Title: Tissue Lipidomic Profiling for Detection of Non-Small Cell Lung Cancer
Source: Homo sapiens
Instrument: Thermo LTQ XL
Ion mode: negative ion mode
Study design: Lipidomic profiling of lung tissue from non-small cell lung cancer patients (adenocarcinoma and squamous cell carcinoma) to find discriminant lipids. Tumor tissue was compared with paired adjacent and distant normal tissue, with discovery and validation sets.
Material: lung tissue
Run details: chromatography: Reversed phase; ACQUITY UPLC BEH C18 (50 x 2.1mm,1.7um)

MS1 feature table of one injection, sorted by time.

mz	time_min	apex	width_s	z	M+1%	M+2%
339.254	1.68	4.2e5	13	-	-	-
531.174	1.68	4.1e5	18	-	-	-
718.430	1.68	4.1e5	18	-	-	-
423.294	1.68	3.9e5	11	-	-	-
820.505	1.68	3.7e5	9	-	-	-
965.523	1.68	3.4e5	20	-	-	-
874.546	1.68	3.0e5	57	-	-	-
368.263	1.68	2.7e5	5	-	-	-
636.365	1.70	5.5e5	7	1	51	-
435.289	1.70	4.4e5	6	-	-	-
280.092	1.70	3.6e5	28	-	-	-
160.051	1.70	3.2e5	285	-	-	-
248.082	1.70	2.9e5	28	-	-	-
463.289	1.70	2.8e5	6	-	-	-
616.398	1.70	2.6e5	7	-	-	-
840.504	1.70	2.5e5	18	-	-	-
900.525	1.70	2.2e5	6	-	-	-
573.453	1.71	5.4e5	15	1	39	-
429.266	1.71	5.1e5	9	-	-	-
354.265	1.71	2.2e5	6	-	-	-
135.030	1.73	3.1e5	205	-	-	-
732.447	1.73	3.0e5	31	-	-	-
485.349	1.77	3.4e5	15	-	-	-
890.542	1.77	2.9e5	51	-	-	-
539.432	1.77	2.1e5	8	-	-	-
730.466	1.80	1.3e5	8	-	-	-
888.489	1.83	4.1e5	28	1	48	-
554.383	1.83	2.9e5	10	-	-	-
806.429	1.83	2.2e5	10	-	-	-
195.030	1.83	7.1e4	16	-	-	-
872.530	1.87	5.3e5	31	-	-	-
210.848	1.87	9.3e4	14	-	-	-
203.057	1.87	8.6e4	9	-	-	-
166.040	1.87	8.1e4	16	-	-	-
477.304	1.90	4.4e5	9	-	-	-
932.556	1.90	1.7e5	20	-	-	-
898.547	1.90	1.3e5	18	-	-	-
157.040	1.90	1.2e5	193	-	-	-
917.561	1.90	1.2e5	16	-	-	-
110.023	1.90	8.7e4	14	-	-	-
289.073	1.90	8.6e4	18	-	-	-
466.331	1.94	5.0e5	10	1	28	-
722.463	1.94	2.3e5	12	1	39	-
545.370	1.94	1.8e5	11	-	-	-
140.011	1.94	1.4e5	57	-	-	-
236.028	1.94	8.6e4	12	-	-	-
228.798	1.94	7.7e4	16	-	-	-
173.035	1.94	7.2e4	16	-	-	-
116.034	1.94	6.9e4	10	-	-	-
499.364	1.97	4.2e5	11	1	37	-
135.055	1.97	8.5e4	12	-	-	-
229.025	1.97	6.0e4	8	-	-	-
163.907	1.99	1.6e5	20	-	-	-
120.055	1.99	1.1e5	18	-	-	-
104.024	1.99	1.1e5	10	-	-	-
165.905	1.99	9.1e4	12	-	-	-
112.988	1.99	7.1e4	11	-	-	-
196.910	1.99	7.0e4	10	-	-	-
130.050	1.99	6.3e4	12	-	-	-
916.559	2.01	1.9e5	35	-	-	-
469.021	2.01	1.8e5	18	-	-	-
875.550	2.01	1.2e5	45	-	-	-
216.013	2.01	1.0e5	18	-	-	-
162.066	2.01	8.8e4	16	-	-	-
318.737	2.01	7.5e4	12	-	-	-
248.029	2.01	7.0e4	14	-	-	-
189.030	2.01	6.4e4	5	-	-	-
934.570	2.03	2.2e5	30	1	50	-
146.965	2.03	8.0e4	10	-	-	-
161.009	2.03	7.7e4	16	-	-	-
180.056	2.03	5.1e4	8	-	-	-
950.566	2.05	2.0e5	29	1	44	-
208.062	2.05	8.1e4	10	-	-	-
255.844	2.05	8.0e4	8	-	-	-
532.925	2.05	7.8e4	12	-	-	-
114.988	2.05	6.9e4	8	-	-	-
196.984	2.05	6.8e4	8	-	-	-
158.071	2.05	6.2e4	10	-	-	-
239.028	2.07	3.7e5	115	-	-	-
902.540	2.07	1.2e5	18	-	-	-
144.044	2.07	1.0e5	25	-	-	-
191.107	2.07	6.8e4	5	-	-	-
901.565	2.10	8.0e4	7	-	-	-
872.494	2.13	4.4e5	16	1	37	-
812.472	2.13	3.0e5	12	1	48	-
255.233	2.13	2.2e5	17	-	-	-
433.113	2.13	2.1e5	10	-	-	-
843.486	2.13	1.9e5	14	-	-	-
772.477	2.13	1.8e5	12	-	-	-
180.972	2.13	1.1e5	17	-	-	-
592.369	2.13	7.9e4	14	-	-	-
650.384	2.17	5.6e5	9	1	36	-
801.493	2.17	5.3e5	12	-	-	-
585.365	2.17	5.2e5	11	1	33	-
808.478	2.17	4.9e5	12	1	51	-
445.332	2.17	4.7e5	10	1	38	-
527.359	2.17	4.5e5	9	-	-	-
931.520	2.17	3.9e5	12	1	47	-
467.374	2.17	3.4e5	10	-	-	-
590.355	2.17	3.3e5	12	-	-	-
775.476	2.17	3.0e5	13	1	77	-
814.487	2.17	2.9e5	10	1	46	-
479.320	2.17	2.8e5	9	-	-	-
463.343	2.17	2.7e5	11	-	-	-
590.382	2.17	2.5e5	19	-	-	-
820.513	2.17	2.4e5	14	1	69	-
539.432	2.17	2.2e5	14	-	-	-
369.301	2.17	2.2e5	7	-	-	-
933.534	2.17	2.2e5	17	-	-	-
630.383	2.17	2.0e5	14	-	-	-
777.492	2.17	1.9e5	14	-	-	-
355.158	2.17	1.8e5	9	-	-	-
806.462	2.17	1.8e5	9	-	-	-
575.468	2.17	1.7e5	8	-	-	-
437.309	2.17	1.6e5	12	-	-	-
641.428	2.17	1.6e5	13	-	-	-
712.421	2.17	1.6e5	15	-	-	-
525.380	2.17	1.5e5	13	-	-	-
654.379	2.17	1.5e5	12	-	-	-
658.408	2.17	1.4e5	12	-	-	-
187.037	2.17	1.4e5	18	-	-	-
381.232	2.17	1.4e5	16	-	-	-
800.509	2.17	1.3e5	7	-	-	-
616.368	2.17	1.2e5	16	-	-	-
563.336	2.17	1.2e5	18	-	-	-
764.452	2.17	1.2e5	12	-	-	-
694.409	2.17	1.2e5	10	-	-	-
817.474	2.17	1.1e5	7	-	-	-
886.509	2.17	1.1e5	15	-	-	-
682.410	2.17	1.0e5	10	-	-	-
674.405	2.17	1.0e5	9	-	-	-
275.040	2.17	9.5e4	27	-	-	-
530.178	2.17	9.2e4	37	-	-	-
112.980	2.17	9.0e4	29	-	-	-
159.975	2.17	8.8e4	18	-	-	-
406.109	2.17	7.6e4	16	-	-	-
593.479	2.20	5.6e5	12	1	51	-
782.463	2.20	4.8e5	14	1	39	-
311.169	2.20	4.8e5	18	1	21	-
654.415	2.20	4.3e5	10	1	43	-
449.364	2.20	3.9e5	8	-	-	-
652.399	2.20	3.8e5	10	-	-	-
824.473	2.20	3.7e5	12	1	43	-
856.498	2.20	3.6e5	12	1	36	-
854.520	2.20	3.5e5	10	1	48	-
766.467	2.20	3.5e5	12	1	44	-
815.527	2.20	3.2e5	12	-	-	-
242.176	2.20	3.2e5	10	-	-	-
591.464	2.20	3.2e5	10	1	49	-
668.430	2.20	3.2e5	7	-	-	-
838.524	2.20	3.1e5	15	1	61	-
397.332	2.20	3.0e5	8	-	-	-
309.174	2.20	3.0e5	18	-	-	-
670.410	2.20	2.9e5	10	1	37	-
493.390	2.20	2.9e5	10	-	-	-
836.509	2.20	2.9e5	14	1	57	-
852.505	2.20	2.7e5	13	-	-	-
423.348	2.20	2.5e5	7	-	-	-
235.063	2.20	2.5e5	18	-	-	-
858.513	2.20	2.4e5	18	1	39	-
863.515	2.20	2.3e5	12	-	-	-
115.002	2.20	2.2e5	20	-	-	-
678.413	2.20	2.2e5	8	-	-	-
668.396	2.20	2.2e5	15	-	-	-
632.394	2.20	2.2e5	7	-	-	-
537.416	2.20	2.1e5	12	-	-	-
819.502	2.20	2.1e5	13	-	-	-
321.211	2.20	2.1e5	8	-	-	-
519.406	2.20	2.0e5	8	-	-	-
666.415	2.20	2.0e5	9	-	-	-
465.359	2.20	1.9e5	12	-	-	-
778.500	2.20	1.9e5	8	-	-	-
517.390	2.20	1.9e5	8	-	-	-
838.487	2.20	1.9e5	15	-	-	-
337.206	2.20	1.8e5	16	-	-	-
353.200	2.20	1.7e5	18	-	-	-
834.491	2.20	1.7e5	12	-	-	-
491.375	2.20	1.7e5	13	-	-	-
638.383	2.20	1.7e5	12	-	-	-
297.153	2.20	1.6e5	11	-	-	-
622.409	2.20	1.6e5	7	-	-	-
573.453	2.20	1.5e5	12	-	-	-
367.285	2.20	1.5e5	11	-	-	-
266.088	2.20	1.5e5	20	-	-	-
686.410	2.20	1.5e5	20	-	-	-
470.126	2.20	1.3e5	6	-	-	-
227.057	2.20	1.3e5	53	-	-	-
175.061	2.20	1.3e5	46	-	-	-
790.465	2.20	1.3e5	12	-	-	-
541.375	2.20	1.3e5	6	-	-	-
613.396	2.20	1.2e5	7	-	-	-
676.397	2.20	1.2e5	11	-	-	-
868.500	2.20	1.2e5	11	-	-	-
840.503	2.20	1.1e5	12	-	-	-
824.509	2.20	1.1e5	9	-	-	-
564.339	2.20	9.4e4	14	-	-	-
914.541	2.20	9.1e4	21	-	-	-
271.074	2.20	8.6e4	37	-	-	-
236.105	2.20	8.2e4	12	-	-	-
574.360	2.22	5.3e5	11	-	-	-
340.130	2.22	5.0e5	22	-	-	-
281.249	2.22	4.7e5	6	-	-	-
207.067	2.22	4.4e5	16	-	-	-
557.370	2.22	4.2e5	8	-	-	-
547.341	2.22	3.9e5	6	1	45	-
459.129	2.22	2.8e5	8	-	-	-
856.535	2.22	2.7e5	16	1	52	-
189.057	2.22	2.5e5	23	-	-	-
165.018	2.22	2.0e5	20	-	-	-
189.041	2.22	1.8e5	32	-	-	-
456.130	2.22	1.7e5	8	-	-	-
798.493	2.22	1.6e5	13	-	-	-
150.030	2.22	1.5e5	17	-	-	-
746.498	2.22	1.4e5	8	-	-	-
758.465	2.22	1.4e5	38	-	-	-
421.227	2.22	1.4e5	19	-	-	-
206.071	2.22	1.3e5	11	-	-	-
100.932	2.22	1.2e5	17	-	-	-
203.057	2.22	1.2e5	20	-	-	-
198.066	2.22	1.2e5	27	-	-	-
117.019	2.22	1.1e5	70	-	-	-
220.062	2.22	1.1e5	25	-	-	-
397.227	2.22	9.5e4	18	-	-	-
162.981	2.22	8.4e4	30	-	-	-
115.919	2.25	5.0e5	21	-	-	-
301.085	2.25	3.2e5	25	-	-	-
684.425	2.25	2.8e5	14	1	56	-
145.051	2.25	2.6e5	253	-	-	-
248.082	2.25	2.2e5	22	-	-	-
373.141	2.25	2.0e5	27	-	-	-
187.025	2.25	1.7e5	31	-	-	-
187.041	2.25	1.5e5	37	-	-	-
381.174	2.25	1.3e5	10	-	-	-
209.849	2.25	1.2e5	24	-	-	-
628.368	2.25	7.9e4	12	-	-	-
642.386	2.27	2.2e5	16	-	-	-
369.121	2.27	1.6e5	20	-	-	-
190.061	2.27	9.5e4	31	-	-	-
534.329	2.29	5.7e5	9	1	29	-
231.931	2.29	4.9e5	18	-	-	-
835.554	2.29	4.9e5	29	1	28	-
139.006	2.29	4.6e5	21	-	-	-
183.067	2.29	1.6e5	251	-	-	-
159.019	2.29	1.4e5	35	-	-	-
186.066	2.29	1.2e5	196	-	-	-
178.061	2.29	1.1e5	20	-	-	-
169.015	2.29	1.1e5	122	-	-	-
275.069	2.29	9.4e4	40	-	-	-
507.310	2.31	3.5e5	12	1	33	38
505.336	2.31	3.4e5	9	1	31	-
160.014	2.31	1.5e5	54	-	-	-
168.056	2.31	1.3e5	91	-	-	-
250.082	2.31	1.1e5	19	-	-	-
206.850	2.31	1.0e5	16	-	-	-
533.292	2.31	8.0e4	10	-	-	-
348.958	2.31	7.0e4	52	-	-	-
807.421	2.33	4.9e5	11	-	-	-
180.859	2.33	2.8e5	26	-	-	-
265.073	2.33	2.2e5	21	-	-	-
178.858	2.33	1.9e5	25	-	-	-
756.453	2.33	1.6e5	20	1	57	-
207.050	2.33	1.2e5	174	-	-	-
341.270	2.33	1.1e5	13	-	-	-
214.851	2.33	8.8e4	16	-	-	-
197.851	2.33	8.6e4	19	-	-	-
170.071	2.33	8.5e4	55	-	-	-
209.066	2.33	8.2e4	51	-	-	-
124.003	2.33	8.1e4	26	-	-	-
917.559	2.33	7.0e4	22	-	-	-
192.022	2.33	6.9e4	5	-	-	-
550.282	2.33	6.8e4	10	-	-	-
876.562	2.35	3.0e5	26	1	53	-
370.279	2.35	2.2e5	10	-	-	-
177.859	2.35	1.6e5	29	-	-	-
176.858	2.35	1.4e5	15	-	-	-
232.988	2.35	1.2e5	119	-	-	-
210.848	2.35	1.2e5	16	-	-	-
289.073	2.35	1.1e5	17	-	-	-
567.390	2.35	1.1e5	9	-	-	-
325.078	2.35	8.7e4	21	-	-	-
208.848	2.35	8.1e4	10	-	-	-
204.041	2.35	7.5e4	12	-	-	-
136.890	2.35	7.4e4	15	-	-	-
150.019	2.35	7.1e4	23	-	-	-
308.984	2.37	2.6e5	19	-	-	-
457.298	2.37	2.3e5	11	-	-	-
174.828	2.37	1.6e5	26	-	-	-
501.325	2.37	1.1e5	7	-	-	-
508.341	2.37	9.7e4	8	-	-	-
300.089	2.37	7.8e4	20	-	-	-
742.473	2.37	6.9e4	11	-	-	-
216.041	2.37	6.6e4	47	-	-	-
546.370	2.40	4.2e5	9	-	-	-
226.801	2.40	3.8e5	77	-	-	-
723.597	2.40	3.7e5	6	1	34	-
669.459	2.40	3.3e5	11	1	58	-
499.308	2.40	2.9e5	9	-	-	-
517.355	2.40	2.2e5	9	-	-	-
136.998	2.40	1.1e5	23	-	-	-
732.453	2.40	1.1e5	11	-	-	-
228.798	2.40	1.1e5	32	-	-	-
532.179	2.40	1.0e5	13	-	-	-
307.067	2.40	8.1e4	13	-	-	-
195.854	2.40	8.0e4	41	-	-	-
891.544	2.40	7.5e4	13	-	-	-
533.181	2.40	7.4e4	7	-	-	-
126.018	2.40	7.2e4	37	-	-	-
740.459	2.40	7.1e4	7	-	-	-
166.014	2.40	6.6e4	11	-	-	-
175.014	2.40	6.4e4	11	-	-	-
151.014	2.40	6.4e4	12	-	-	-
213.077	2.44	9.2e4	39	-	-	-
221.082	2.44	5.9e4	43	-	-	-
224.803	2.45	5.1e5	123	-	-	-
260.983	2.45	1.2e5	151	-	-	-
801.486	2.45	5.8e4	11	-	-	-
195.810	2.47	7.0e4	33	-	-	-
499.364	2.47	6.9e4	8	-	-	-
442.121	2.47	4.6e4	10	-	-	-
125.023	2.51	5.7e4	40	-	-	-
577.375	2.53	1.0e5	10	-	-	-
451.325	2.53	8.9e4	18	-	-	-
313.239	2.53	4.7e4	13	-	-	-
129.045	2.55	6.7e4	29	-	-	-
228.064	2.55	6.6e4	19	-	-	-
168.042	2.55	6.1e4	5	-	-	-
199.025	2.55	5.1e4	9	-	-	-
561.380	2.57	2.1e5	14	1	38	-
467.322	2.57	1.7e5	10	1	50	-
773.517	2.57	1.2e5	30	-	-	-
165.905	2.57	9.7e4	48	-	-	-
495.315	2.57	8.4e4	6	-	-	-
479.320	2.59	4.5e5	13	1	40	-
918.574	2.59	2.4e5	48	1	58	-
750.472	2.59	7.0e4	5	-	-	-
597.401	2.59	7.0e4	10	-	-	-
247.062	2.59	6.0e4	20	-	-	-
136.039	2.59	6.0e4	26	-	-	-
232.062	2.59	4.5e4	13	-	-	-
318.737	2.61	1.2e5	51	-	-	-
176.961	2.61	8.6e4	40	-	-	-
123.055	2.61	6.3e4	41	-	-	-
259.045	2.61	5.4e4	10	-	-	-
753.486	2.61	4.7e4	5	-	-	-
884.529	2.61	4.6e4	5	-	-	-
668.430	2.63	1.5e5	12	1	47	-
134.046	2.63	5.3e4	32	-	-	-
202.025	2.63	4.7e4	24	-	-	-
226.073	2.63	4.3e4	19	-	-	-
163.907	2.66	1.9e5	57	-	-	-
215.837	2.66	7.7e4	45	-	-	-
112.988	2.66	6.6e4	24	-	-	-
223.798	2.66	5.3e4	17	-	-	-
168.988	2.66	4.7e4	31	-	-	-
229.073	2.66	4.3e4	10	-	-	-
191.107	2.69	7.7e4	54	-	-	-
492.324	2.69	7.6e4	15	-	-	-
124.039	2.69	4.9e4	32	-	-	-
889.511	2.69	4.4e4	23	-	-	-
648.914	2.69	4.2e4	12	-	-	-
900.562	2.71	5.1e5	16	1	61	-
492.346	2.71	1.4e5	12	-	-	-
744.483	2.71	9.9e4	33	-	-	-
885.570	2.71	6.6e4	33	-	-	-
218.046	2.71	4.9e4	23	-	-	-
539.359	2.71	4.4e4	8	-	-	-
891.523	2.73	1.0e5	23	1	54	-
112.981	2.73	7.7e4	12	-	-	-
580.362	2.73	5.6e4	13	-	-	-
115.029	2.73	5.4e4	28	-	-	-
782.498	2.73	5.2e4	13	-	-	-
200.057	2.73	4.3e4	15	-	-	-
818.521	2.75	1.1e5	16	1	41	-
950.563	2.75	5.2e4	11	-	-	-
132.055	2.77	1.9e5	79	-	-	-
118.028	2.77	5.8e4	40	-	-	-
866.519	2.77	5.4e4	20	-	-	-
700.909	2.77	5.1e4	21	-	-	-
853.495	2.77	5.0e4	9	-	-	-
226.016	2.77	4.7e4	10	-	-	-
255.844	2.79	1.2e5	41	-	-	-
236.028	2.79	9.6e4	40	-	-	-
171.055	2.79	7.1e4	39	-	-	-
168.042	2.79	5.1e4	22	-	-	-
125.034	2.79	4.8e4	28	-	-	-
172.097	2.79	4.5e4	17	-	-	-
509.331	2.81	1.2e5	10	-	-	-
299.919	2.81	1.1e5	85	-	-	-
257.842	2.81	8.1e4	24	-	-	-
266.039	2.81	6.2e4	34	-	-	-
155.873	2.81	5.7e4	26	-	-	-
149.023	2.81	5.4e4	37	-	-	-
192.031	2.83	6.1e4	35	-	-	-
839.526	2.83	6.0e4	20	-	-	-
648.914	2.83	4.8e4	17	-	-	-
817.543	2.83	4.6e4	23	-	-	-
527.395	2.85	1.1e5	9	-	-	-
138.030	2.85	5.0e4	14	-	-	-
303.233	2.85	4.8e4	35	-	-	-
115.039	2.85	4.7e4	16	-	-	-
